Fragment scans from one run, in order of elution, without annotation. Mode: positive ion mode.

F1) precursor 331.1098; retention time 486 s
TOP (> 60 %): 311.1422,313.1478
HIGH (25–60 %): 295.1651
MID (5–25 %): 187.1288,189.1383,191.1316,201.1224,221.0903,251.1200,269.1550,273.0904,293.1229,312.1686,314.1696

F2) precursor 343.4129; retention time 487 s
TOP (> 60 %): 240.1745
HIGH (25–60 %): 325.1265
MID (5–25 %): 203.1156,241.2044,287.1100,293.1442,297.1950,309.1958,311.1746,324.3127
LOW (≤ 5 %): 255.2044,282.1948,283.1621,307.0990

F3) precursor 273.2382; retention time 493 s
TOP (> 60 %): 212.9648,214.0190,229.0478,240.9677,255.0476,258.8967
HIGH (25–60 %): 209.0852,213.1157,217.0219,227.0558,230.1181,241.1082,245.0529,257.9150

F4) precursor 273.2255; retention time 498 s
TOP (> 60 %): 133.0929,213.0314,237.1069,257.9462
HIGH (25–60 %): 213.9989,218.9909,227.0560,240.8909,254.2509,254.9736,259.0522
MID (5–25 %): 119.0218,145.0202,211.1472

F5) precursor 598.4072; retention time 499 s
TOP (> 60 %): 554.9832,555.9535
HIGH (25–60 %): 568.9877,570.0044
MID (5–25 %): 328.8970,344.9092,376.4430,453.1836,511.0732,555.3242,557.0709,570.9307,579.3093,581.0604

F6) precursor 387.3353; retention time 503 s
TOP (> 60 %): 341.1736
MID (5–25 %): 237.0241,245.1333,342.1894,369.1715
LOW (≤ 5 %): 163.0361,238.0486,343.1461,353.1327,370.1328

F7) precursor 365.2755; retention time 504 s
TOP (> 60 %): 197.0155,329.1758,347.1534
HIGH (25–60 %): 215.0333,345.1550
MID (5–25 %): 187.1367,201.1767,219.1295,223.0391,241.0756,293.1177,311.1820,330.1821,348.1673

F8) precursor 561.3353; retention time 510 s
TOP (> 60 %): 543.0077
HIGH (25–60 %): 481.0830,497.0557,499.0618,525.0245,543.9827
MID (5–25 %): 272.9883,471.0626,482.0834,487.0436,498.0592,500.0253,515.0408,526.0375

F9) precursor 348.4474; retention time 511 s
TOP (> 60 %): 329.1680
HIGH (25–60 %): 221.0976,223.0350,293.1265,311.1446,331.1687
MID (5–25 %): 171.0171,177.1086,187.1162,189.1306,203.0980,295.1891,313.1432,330.1591

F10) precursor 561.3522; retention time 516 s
TOP (> 60 %): 542.9994
HIGH (25–60 %): 481.0414,497.0189,499.0505,515.0322,525.0273,543.9910
MID (5–25 %): 273.0096,471.0417,482.1133,498.0151,500.0319,526.0026,545.0307

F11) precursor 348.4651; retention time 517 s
TOP (> 60 %): 331.1833
HIGH (25–60 %): 295.1606,313.1658,329.1821
MID (5–25 %): 187.1758,189.1706,191.1347,203.0786,221.1187,223.1100,231.1259,253.1742,311.1486,330.1984

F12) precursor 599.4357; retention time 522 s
TOP (> 60 %): 555.2421
HIGH (25–60 %): 416.2008,556.2642,582.0754,582.7465
MID (5–25 %): 295.8967,361.1105,449.1343,493.1758,511.2068,538.0798,574.3346,580.2509,580.8898

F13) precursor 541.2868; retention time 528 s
TOP (> 60 %): 499.0039,512.9942
HIGH (25–60 %): 485.0409,499.9937,514.0070
MID (5–25 %): 471.0064,486.0633,498.0148,500.9972,514.9773,525.9609
LOW (≤ 5 %): 462.9387,469.9591

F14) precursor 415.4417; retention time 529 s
TOP (> 60 %): 119.0614
HIGH (25–60 %): 295.0457
MID (5–25 %): 120.0353,127.0833,133.0940,247.0371,251.1390,276.9715,279.0712,294.7521,395.3658,397.2000
LOW (≤ 5 %): 128.0630,259.0114

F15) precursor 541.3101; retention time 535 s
TOP (> 60 %): 499.0061,512.9869
HIGH (25–60 %): 485.0248
MID (5–25 %): 463.0440,485.9951,498.0257,500.0175,513.9996,522.9523,523.9826,525.0082,525.9766,526.9927
LOW (≤ 5 %): 508.9050

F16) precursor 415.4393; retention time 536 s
TOP (> 60 %): 119.0828
HIGH (25–60 %): 295.0491
MID (5–25 %): 127.0169,133.0281,277.0530,385.0959,397.1181,398.2085
LOW (≤ 5 %): 171.0978,246.9595,259.0234,259.9035,279.1122,372.1784

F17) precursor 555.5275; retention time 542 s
TOP (> 60 %): 397.1936,511.1889
HIGH (25–60 %): 398.2474,512.0966,536.1107,537.1987,538.2817
MID (5–25 %): 399.0285,415.3343,467.2284,513.0798,530.8344,535.2795,536.7051

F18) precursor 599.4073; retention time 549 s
TOP (> 60 %): 555.2771
HIGH (25–60 %): 493.2020,544.0219,580.0252,581.1094,582.1529,583.1447
MID (5–25 %): 291.1115,399.0222,423.2881,455.1572,467.1924,509.0844,511.3302

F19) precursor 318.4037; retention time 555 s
TOP (> 60 %): 282.2371,300.2610
MID (5–25 %): 265.2869,283.3148,301.1936
LOW (≤ 5 %): 235.0223,252.2581,253.2124,264.2007,270.2055,271.3259,299.1067

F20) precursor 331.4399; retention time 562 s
TOP (> 60 %): 313.1446
HIGH (25–60 %): 295.1758
MID (5–25 %): 189.1614,191.1362,221.1018,277.1488,296.1720,314.1578
LOW (≤ 5 %): 185.1095,187.1377,201.1439,223.1154,253.1392,275.1381

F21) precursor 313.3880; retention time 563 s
TOP (> 60 %): 295.1608
HIGH (25–60 %): 267.1803
MID (5–25 %): 161.1082,187.1355,189.1298,235.0828,239.1396,253.1380,270.1221,271.1115,277.1859,296.1237
LOW (≤ 5 %): 159.1144,225.1158

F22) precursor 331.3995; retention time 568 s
TOP (> 60 %): 313.1779
HIGH (25–60 %): 295.1662
MID (5–25 %): 187.1171,189.1295,191.0898,277.1832,296.1363,314.1637
LOW (≤ 5 %): 147.1079,201.1514,221.1365,223.0754,235.1679,275.0971

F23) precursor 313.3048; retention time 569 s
TOP (> 60 %): 294.2365
HIGH (25–60 %): 295.1039
MID (5–25 %): 147.0155,187.2122,189.1118,215.1141,253.1659,267.1277,277.1737,295.2798,296.1180
LOW (≤ 5 %): 161.1035,181.0218,193.0595

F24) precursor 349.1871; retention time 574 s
TOP (> 60 %): 329.1654,331.1870
HIGH (25–60 %): 189.1690,311.1573,313.1733
MID (5–25 %): 187.1483,201.1145,203.1211,213.0669,231.1446,283.2034,295.1383,330.1403,332.1856

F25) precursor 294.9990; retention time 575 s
TOP (> 60 %): 275.1621
HIGH (25–60 %): 253.1330,276.1214,277.1501
MID (5–25 %): 137.0030,159.0785,165.0883,171.0833,201.0349,237.0724,239.1087,257.1835,265.1439,267.1261

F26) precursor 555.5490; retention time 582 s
TOP (> 60 %): 511.2141,537.1632
HIGH (25–60 %): 289.1873,363.1586,385.1254,387.2337,397.2521,405.1739,423.1584,467.1920,493.2382,538.1267,539.2662
MID (5–25 %): 539.4587

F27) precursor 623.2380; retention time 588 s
TOP (> 60 %): 423.1870,551.1751,569.1782
HIGH (25–60 %): 369.1016,477.2247,495.1772
MID (5–25 %): 260.2103,424.2326,441.1985,478.2824,552.1831,570.1486,577.2223,604.0420

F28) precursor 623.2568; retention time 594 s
TOP (> 60 %): 423.1839,551.1508,569.2410,605.1110
HIGH (25–60 %): 274.9666,469.1131,495.2334,570.2274,577.2565,604.3578,605.3081,606.3943,607.2029,621.3380

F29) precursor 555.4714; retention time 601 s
TOP (> 60 %): 511.2056
HIGH (25–60 %): 508.1104,525.1493,535.1683,536.1144,537.1454
MID (5–25 %): 322.9601,368.3658,437.3266,467.0817,507.1474,538.1828,539.3093,553.3232

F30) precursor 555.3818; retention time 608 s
TOP (> 60 %): 511.1470
HIGH (25–60 %): 449.1977,490.4905,494.3167,508.1263,510.1621,512.1484,522.5535,533.8660,535.5464,536.1000,537.3555,538.3086,539.3710

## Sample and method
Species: Fungi
Acquired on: amaZon X
Preparation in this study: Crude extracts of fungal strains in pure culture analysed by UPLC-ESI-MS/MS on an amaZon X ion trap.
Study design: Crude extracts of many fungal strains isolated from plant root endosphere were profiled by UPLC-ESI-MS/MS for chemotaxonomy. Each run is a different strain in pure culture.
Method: UPLC-ESI-MS/MS, amaZon X
Material: crude extract of pure fungal culture
Setting: root endosphere isolate
Study: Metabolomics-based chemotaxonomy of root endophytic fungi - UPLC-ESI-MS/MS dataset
